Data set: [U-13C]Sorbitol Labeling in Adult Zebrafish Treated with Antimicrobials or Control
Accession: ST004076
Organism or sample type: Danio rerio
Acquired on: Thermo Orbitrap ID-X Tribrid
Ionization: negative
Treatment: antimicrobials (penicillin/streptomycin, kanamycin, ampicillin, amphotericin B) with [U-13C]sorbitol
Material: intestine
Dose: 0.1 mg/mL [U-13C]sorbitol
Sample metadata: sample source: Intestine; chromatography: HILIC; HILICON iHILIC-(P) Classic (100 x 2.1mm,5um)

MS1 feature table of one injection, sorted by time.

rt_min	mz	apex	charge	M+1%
7.73	163.026	5.5e3	-	-
7.74	134.895	1.5e5	-	-
7.74	136.892	3.4e4	1	4
7.74	195.811	1.0e4	-	-
7.74	160.842	7.1e3	-	-
7.74	135.895	6.9e3	-	-
7.74	199.805	6.5e3	-	-
7.74	131.046	6.3e3	-	-
7.74	132.030	5.8e3	-	-
7.74	157.125	4.6e3	-	-
7.74	145.014	4.3e3	-	-
7.75	96.970	8.3e4	-	-
7.75	459.139	1.2e4	1	20
7.75	173.056	5.2e3	-	-
7.75	213.019	4.6e3	-	-
7.76	110.976	2.7e4	-	-
7.76	191.019	7.5e3	-	-
7.77	80.965	3.6e4	-	-
7.77	213.017	7.9e3	-	-
7.77	217.038	4.2e3	-	-
7.78	98.967	1.6e4	-	-
7.78	205.083	1.4e4	-	-
7.78	197.808	1.4e4	-	-
7.78	292.086	7.3e3	1	16
7.78	195.812	5.6e3	-	-
7.78	366.113	5.4e3	-	-
7.78	191.021	4.4e3	-	-
7.79	125.900	3.4e4	1	3
7.79	129.019	7.3e3	-	-
7.80	130.087	2.9e4	-	-
7.81	134.895	1.3e5	-	-
7.81	182.989	7.9e4	1	2
7.81	130.062	6.5e4	-	-
7.81	174.957	2.4e4	-	-
7.81	141.020	1.0e4	-	-
7.81	83.025	9.8e3	-	-
7.81	75.009	6.9e3	-	-
7.81	119.947	6.4e3	-	-
7.81	201.025	5.7e3	-	-
7.82	155.002	1.6e5	1	1
7.82	242.052	6.3e4	-	-
7.82	217.003	3.9e4	-	-
7.82	142.020	1.2e4	-	-
7.82	128.035	7.7e3	-	-
7.82	194.032	5.8e3	-	-
7.82	270.101	5.3e3	-	-
7.83	162.982	2.6e4	-	-
7.83	73.030	2.2e4	-	-
7.83	146.966	1.7e4	-	-
7.84	130.051	1.4e5	1	1
7.85	68.996	2.2e4	-	-
7.85	166.039	1.2e4	-	-
7.85	168.078	6.1e3	-	-
7.86	155.002	1.5e5	-	-
7.86	297.108	1.1e4	1	12
7.87	130.052	1.4e5	1	2
7.87	168.036	5.3e3	-	-
7.87	310.126	5.1e3	1	12
7.87	188.021	4.7e3	-	-
7.87	157.125	4.5e3	-	-
7.89	174.958	8.1e3	-	-
7.91	96.970	4.6e3	-	-
7.92	212.067	9.5e3	-	-
7.92	130.087	9.3e3	-	-
7.92	130.059	9.2e3	-	-
7.92	83.025	5.6e3	-	-
7.92	73.030	4.5e3	-	-
7.93	112.052	3.4e4	-	-
7.94	89.025	1.0e5	-	-
7.94	87.009	5.5e3	-	-
7.95	135.030	1.1e5	-	-
7.95	392.202	2.1e4	1	11
7.95	131.059	1.1e4	-	-
7.96	89.044	1.4e5	-	-
7.96	261.133	1.1e5	1	4
7.96	212.065	1.3e4	1	6
7.97	131.060	1.1e4	-	-
7.97	243.101	5.4e3	1	15
7.98	117.019	1.7e4	1	4
7.98	243.098	7.0e3	1	11
7.99	165.041	2.2e4	-	-
7.99	90.045	7.6e3	-	-
7.99	89.037	4.9e3	-	-
8.00	283.114	9.2e3	-	-
8.00	88.037	6.1e3	-	-
8.01	117.019	1.5e4	-	-
8.02	91.051	4.5e3	-	-
8.04	162.984	7.6e3	-	-
8.04	120.038	5.1e3	-	-
8.08	170.043	8.4e3	-	-
8.09	142.021	4.2e3	-	-
8.10	387.166	8.5e3	-	-
8.11	74.025	3.2e4	-	-
8.11	345.144	5.8e3	-	-
8.13	75.009	4.3e4	-	-
8.13	137.034	1.1e4	-	-
8.13	119.055	1.0e4	-	-
8.13	279.053	7.7e3	-	-
8.13	271.067	6.1e3	-	-
8.13	164.040	4.1e3	-	-
8.15	164.039	8.1e3	-	-
8.15	141.019	7.0e3	-	-
8.15	220.007	4.3e3	-	-
8.16	89.025	1.3e5	-	-
8.16	73.030	5.9e3	-	-
8.17	242.081	8.0e4	1	3
8.17	200.054	6.9e3	-	-
8.18	375.154	1.3e4	1	12
8.18	292.072	5.6e3	-	-
8.18	156.992	4.5e3	-	-
8.19	74.025	1.1e5	1	1
8.20	339.093	7.3e3	1	18
8.20	319.091	5.8e3	-	-
8.21	134.895	5.3e3	-	-
8.22	89.025	1.3e5	-	-
8.23	132.868	9.4e3	-	-
8.23	258.182	5.5e3	-	-
8.23	149.045	4.1e3	-	-
8.24	89.025	1.4e5	-	-
8.24	99.009	4.2e4	-	-
8.24	145.050	4.4e3	-	-
8.25	217.003	3.5e4	1	5
8.25	146.966	1.5e4	-	-
8.26	123.902	9.8e4	-	-
8.26	73.030	2.2e4	-	-
8.26	147.030	1.4e4	-	-
8.26	173.082	5.2e3	-	-
8.26	288.033	5.1e3	-	-
8.27	174.957	3.3e4	-	-
8.27	130.087	2.3e4	-	-
8.28	89.025	1.4e5	1	1
8.28	94.981	2.4e4	-	-
8.28	171.030	1.9e4	-	-
8.28	156.991	1.3e4	-	-
8.28	127.897	6.7e3	-	-
8.28	230.016	6.2e3	-	-
8.28	129.019	5.2e3	-	-
8.29	182.989	6.9e4	-	-
8.29	266.052	6.0e4	1	5
8.29	99.009	5.7e4	-	-
8.29	68.996	2.1e4	-	-
8.29	87.009	7.7e3	-	-
8.29	147.946	5.9e3	-	-
8.29	108.012	4.4e3	-	-
8.30	125.900	4.2e4	-	-
8.30	103.040	2.1e4	-	-
8.30	114.936	1.8e4	-	-
8.30	415.106	5.1e3	1	26
8.30	202.079	4.1e3	1	18
8.30	285.059	4.1e3	-	-
8.30	185.045	4.0e3	-	-
8.31	83.025	9.0e3	-	-
8.31	230.018	4.8e3	-	-
8.31	335.049	4.1e3	-	-
8.32	162.982	2.6e4	-	-
8.32	304.034	6.1e3	-	-
8.32	116.934	5.4e3	-	-
8.32	185.009	4.0e3	-	-
8.33	154.018	1.7e4	-	-
8.33	203.063	1.3e4	-	-
8.33	280.086	1.1e4	-	-
8.33	292.036	5.8e3	-	-
8.34	248.042	5.0e4	-	-
8.34	203.064	9.9e3	-	-
8.34	142.021	5.0e3	-	-
8.34	203.066	4.1e3	-	-
8.35	88.041	4.3e4	-	-
8.35	103.041	7.6e3	-	-
8.35	328.071	6.4e3	-	-
8.35	118.993	5.4e3	-	-
8.36	125.900	2.5e4	-	-
8.36	125.007	2.4e4	-	-
8.36	114.937	7.7e3	-	-
8.38	99.009	4.4e3	-	-
8.40	206.012	7.0e3	-	-
8.41	79.959	5.7e3	-	-
8.42	124.055	6.2e3	-	-
8.43	206.010	1.2e4	-	-
8.44	106.980	6.0e3	-	-
8.44	150.024	5.5e3	-	-
8.44	173.423	4.3e3	-	-
8.45	271.004	1.7e4	-	-
8.45	203.057	1.4e4	-	-
8.45	150.023	1.0e4	-	-
8.45	624.067	1.0e4	-	-
8.45	81.954	4.4e3	-	-
8.46	125.007	7.7e4	-	-
8.46	499.052	7.3e4	1	8
8.46	374.037	5.1e3	-	-
8.46	255.235	4.1e3	-	-
8.46	250.025	3.0e4	1	14
8.46	131.035	2.3e4	-	-
8.46	250.021	1.3e4	-	-
8.47	81.953	6.0e3	-	-
8.47	106.981	4.9e3	-	-
8.48	155.003	7.9e3	-	-
8.48	173.424	5.4e3	-	-
8.49	124.011	7.3e4	1	8
8.49	125.012	6.4e3	-	-
8.50	249.029	1.1e4	-	-
8.50	117.020	1.1e4	-	-
8.51	106.981	5.5e3	-	-
8.53	245.046	1.3e4	1	11
8.53	124.033	6.0e3	-	-
8.54	466.124	1.0e4	-	-
8.55	401.131	2.8e4	1	13
8.55	245.043	1.6e4	1	9
8.55	341.109	1.2e4	1	14
8.61	89.025	1.1e5	-	-
8.62	88.041	4.2e4	-	-
8.64	102.056	9.7e3	-	-
8.65	293.178	4.7e3	-	-
8.67	120.038	1.6e4	-	-
8.67	119.976	1.1e4	-	-
8.67	132.868	9.7e3	-	-
8.67	156.998	4.5e3	-	-
8.68	174.957	3.5e4	-	-
8.68	119.037	1.1e4	-	-
8.68	124.991	4.4e3	-	-
8.69	122.976	4.2e3	-	-
8.71	327.087	5.9e3	-	-
8.72	125.900	3.5e4	-	-
8.72	191.067	7.3e3	1	9
8.72	106.041	4.1e3	-	-
8.73	195.051	1.3e5	1	3
8.73	94.981	3.2e4	-	-
8.73	120.038	2.1e4	-	-
8.74	89.025	1.4e5	-	-
8.74	174.957	4.2e4	-	-
8.74	146.966	1.5e4	-	-
8.74	155.065	7.9e3	-	-
8.75	68.996	2.7e4	-	-
8.75	96.976	4.2e3	-	-
8.76	127.051	4.4e4	-	-
8.76	96.970	5.4e3	-	-
8.76	365.135	5.1e3	-	-
8.76	208.985	5.0e3	-	-
8.78	131.035	3.3e4	-	-
8.79	292.058	4.6e3	-	-
8.82	291.131	8.3e3	1	10
8.82	313.113	7.8e3	-	-
8.82	208.057	5.6e3	-	-
8.83	146.065	1.7e5	1	2
8.83	127.052	1.6e5	1	2
8.83	347.103	1.2e4	-	-
8.83	227.065	9.3e3	1	10
8.84	128.035	4.8e4	-	-
8.84	109.041	5.8e3	-	-
8.86	125.900	3.8e4	-	-
8.86	487.178	1.4e4	1	18
8.86	171.066	4.8e3	-	-
8.86	134.866	4.2e3	-	-
8.87	87.009	7.7e3	-	-
8.88	112.988	7.8e3	-	-
8.88	89.026	4.3e3	-	-
8.89	165.040	8.9e3	-	-
8.89	376.136	7.2e3	-	-
8.89	156.028	5.0e3	-	-
8.89	132.868	4.2e3	-	-
8.90	131.035	1.6e5	1	1
8.91	87.045	5.6e3	-	-
8.93	106.041	9.3e3	-	-
8.94	146.046	6.3e4	1	3
8.95	74.025	1.4e5	-	-
8.95	87.009	1.0e4	-	-
8.95	118.993	6.8e3	-	-
8.95	371.094	5.0e3	1	15
8.96	311.109	9.2e3	1	12
8.98	120.038	2.2e4	1	16
8.99	89.025	1.5e5	1	1
8.99	162.982	3.5e4	-	-
9.00	116.072	1.9e4	1	4
9.01	155.002	1.5e5	-	-
9.01	320.092	4.2e4	1	9
9.01	254.015	4.3e3	-	-
9.01	134.894	4.1e3	-	-
9.02	125.900	4.4e4	-	-
9.02	239.077	9.2e3	-	-
9.05	103.040	3.3e4	-	-
9.06	114.936	2.5e4	-	-
9.06	141.020	1.0e4	-	-
9.06	116.934	9.4e3	-	-
9.06	146.025	4.9e3	-	-
9.07	68.996	3.8e4	-	-
9.08	113.036	8.7e4	1	2
9.08	121.031	4.1e3	-	-
9.09	243.011	4.5e3	-	-
9.10	95.025	6.2e3	-	-
9.11	214.048	7.1e3	-	-
9.12	113.036	8.7e4	-	-
9.12	114.020	2.8e4	1	5
9.12	213.049	4.7e3	-	-
9.13	88.004	5.5e3	-	-
9.13	473.163	4.1e3	-	-
9.14	123.902	1.1e5	-	-
9.15	325.089	8.7e3	-	-
9.15	359.169	8.4e3	-	-
9.15	121.031	5.1e3	1	15
9.16	187.072	4.9e3	-	-
9.16	106.041	4.8e3	-	-
9.19	110.985	1.0e5	-	-
9.19	78.959	8.4e4	-	-
9.19	146.966	4.0e4	-	-
9.20	101.061	5.3e3	-	-
9.21	78.959	1.0e5	-	-
9.21	75.009	4.1e3	-	-
9.23	78.959	1.3e5	-	-
9.23	74.025	9.9e4	-	-
9.24	186.038	7.9e3	-	-
9.24	405.108	6.8e3	-	-
9.24	121.031	4.2e3	-	-
9.26	89.025	1.3e5	-	-
9.26	288.120	1.1e4	1	15
9.27	446.152	1.3e4	1	18
9.27	379.083	4.3e3	-	-
9.28	404.105	6.8e4	-	-
9.29	341.109	1.7e5	1	7
9.29	401.131	1.0e5	1	10
9.29	161.046	8.4e4	1	2
9.29	453.101	8.1e3	1	16
9.29	99.020	4.5e3	-	-
9.31	143.035	8.0e3	1	8
9.32	377.086	1.3e4	-	-
9.33	101.024	1.6e4	-	-
9.33	221.066	6.0e3	-	-
9.35	179.057	4.1e3	-	-
9.36	125.900	3.9e4	-	-
9.36	130.087	3.1e4	-	-
9.37	89.024	1.5e5	-	-
9.37	120.038	2.5e4	1	8
9.37	83.025	1.8e4	1	4
9.39	106.041	6.9e3	-	-
9.40	302.136	5.1e4	1	8
9.41	182.989	9.9e4	-	-
9.41	125.900	3.8e4	-	-
9.41	73.030	3.1e4	-	-
9.42	118.993	1.0e4	-	-
9.43	147.946	8.5e3	-	-
9.44	146.966	5.7e4	-	-
9.44	156.001	4.4e3	-	-
9.45	103.040	3.6e4	-	-
9.45	112.052	1.3e4	-	-
9.46	89.024	1.5e5	1	1
9.46	96.970	1.3e4	-	-
9.47	156.991	2.7e4	-	-
9.47	111.020	4.6e3	-	-
9.48	99.006	6.0e3	-	-
9.49	131.083	7.6e4	1	3
9.49	195.051	5.1e4	1	4
9.49	68.996	3.8e4	-	-
9.49	73.030	3.6e4	-	-
9.49	237.084	7.3e3	-	-
9.50	125.900	3.9e4	-	-
9.50	121.029	5.7e3	-	-
9.50	159.066	5.3e3	-	-
9.51	85.029	4.5e3	-	-
9.55	286.060	1.4e4	-	-
9.55	242.051	1.1e4	1	10
9.56	215.032	1.0e4	-	-
9.56	180.059	5.7e3	-	-
9.58	245.114	5.4e3	-	-
9.59	125.900	4.1e4	-	-
9.59	75.009	8.3e3	-	-
9.59	101.025	6.0e3	-	-
9.60	89.024	1.5e5	-	-
9.60	117.019	5.4e4	-	-
9.60	270.101	6.7e3	1	21
9.61	293.176	1.3e4	1	20
9.61	296.051	6.4e3	-	-
9.62	267.072	1.4e4	-	-
9.62	475.167	1.3e4	1	20
9.62	121.031	5.7e3	-	-
9.62	415.146	4.6e3	-	-
9.63	124.040	4.3e3	-	-
9.63	286.104	4.1e3	-	-
9.64	94.981	5.1e4	-	-
9.64	159.030	1.1e4	-	-
9.64	156.946	6.3e3	-	-
9.65	157.123	1.6e4	-	-
9.65	115.040	6.5e3	-	-
9.65	127.015	5.8e3	-	-
9.65	256.236	4.6e3	-	-
9.65	174.992	4.3e3	-	-
9.66	156.991	2.4e4	-	-
9.68	125.900	4.7e4	-	-
9.68	120.039	2.1e4	-	-
9.68	118.051	5.8e3	-	-
9.68	82.041	4.4e3	-	-
9.68	121.031	4.1e3	-	-
9.69	89.025	1.4e5	-	-
9.69	283.264	9.8e3	-	-
9.69	158.046	7.0e3	-	-
9.69	135.030	5.8e3	-	-
9.70	249.055	1.3e4	1	9
9.70	347.054	7.9e3	-	-
9.70	243.009	7.8e3	-	-
9.70	368.038	6.5e3	-	-
9.72	158.047	4.6e3	-	-
9.73	146.046	2.2e4	-	-
9.73	428.059	1.3e4	-	-
